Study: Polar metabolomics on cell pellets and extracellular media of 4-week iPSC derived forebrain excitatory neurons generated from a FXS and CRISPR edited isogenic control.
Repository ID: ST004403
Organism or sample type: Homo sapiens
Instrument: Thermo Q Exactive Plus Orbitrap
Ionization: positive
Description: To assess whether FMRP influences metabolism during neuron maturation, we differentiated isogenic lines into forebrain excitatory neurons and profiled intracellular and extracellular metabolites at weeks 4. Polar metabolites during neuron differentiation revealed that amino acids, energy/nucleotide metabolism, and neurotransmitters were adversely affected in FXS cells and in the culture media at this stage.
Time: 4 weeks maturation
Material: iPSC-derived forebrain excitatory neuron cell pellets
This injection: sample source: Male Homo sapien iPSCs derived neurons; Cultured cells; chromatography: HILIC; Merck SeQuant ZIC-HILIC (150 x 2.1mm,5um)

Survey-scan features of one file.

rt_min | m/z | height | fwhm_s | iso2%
1.68 | 194.104 | 3.5e4 | 12 | -
1.70 | 173.082 | 5.2e4 | 16 | -
1.72 | 185.202 | 1.1e5 | 22 | -
1.72 | 187.098 | 4.6e4 | 12 | -
1.72 | 236.073 | 3.9e4 | 23 | -
1.72 | 311.270 | 3.1e4 | 7 | -
1.72 | 133.063 | 2.9e4 | 6 | -
1.75 | 74.072 | 8.5e4 | 29 | -
1.75 | 155.093 | 7.5e4 | 17 | -
1.75 | 113.091 | 7.3e4 | 14 | -
1.75 | 110.097 | 6.0e4 | 16 | -
1.75 | 88.051 | 5.1e4 | 25 | -
1.75 | 150.078 | 4.7e4 | 36 | -
1.75 | 126.077 | 4.4e4 | 10 | -
1.75 | 180.077 | 3.9e4 | 12 | -
1.75 | 209.154 | 3.8e4 | 38 | -
1.75 | 200.165 | 3.8e4 | 25 | -
1.75 | 214.217 | 3.7e4 | 36 | -
1.75 | 192.124 | 2.9e4 | 9 | -
1.80 | 168.113 | 1.0e5 | 17 | -
1.80 | 196.134 | 4.6e4 | 16 | -
1.80 | 209.103 | 4.2e4 | 12 | -
1.80 | 137.091 | 4.2e4 | 10 | -
1.82 | 250.051 | 3.7e5 | 7 | -
1.82 | 126.067 | 3.0e5 | 40 | -
1.82 | 260.072 | 1.9e5 | 6 | -
1.82 | 164.082 | 1.1e5 | 25 | -
1.82 | 181.109 | 8.7e4 | 19 | -
1.82 | 284.197 | 8.1e4 | 13 | -
1.82 | 428.276 | 7.2e4 | 12 | -
1.82 | 216.124 | 4.9e4 | 23 | -
1.84 | 267.174 | 1.9e5 | 7 | -
1.84 | 190.108 | 1.7e5 | 26 | -
1.84 | 313.176 | 1.3e5 | 13 | -
1.84 | 164.093 | 1.1e5 | 20 | -
1.84 | 102.067 | 8.9e4 | 30 | -
1.84 | 165.077 | 8.3e4 | 17 | -
1.87 | 339.290 | 5.0e5 | 9 | -
1.87 | 532.356 | 4.6e5 | 10 | -
1.87 | 337.274 | 2.9e5 | 10 | -
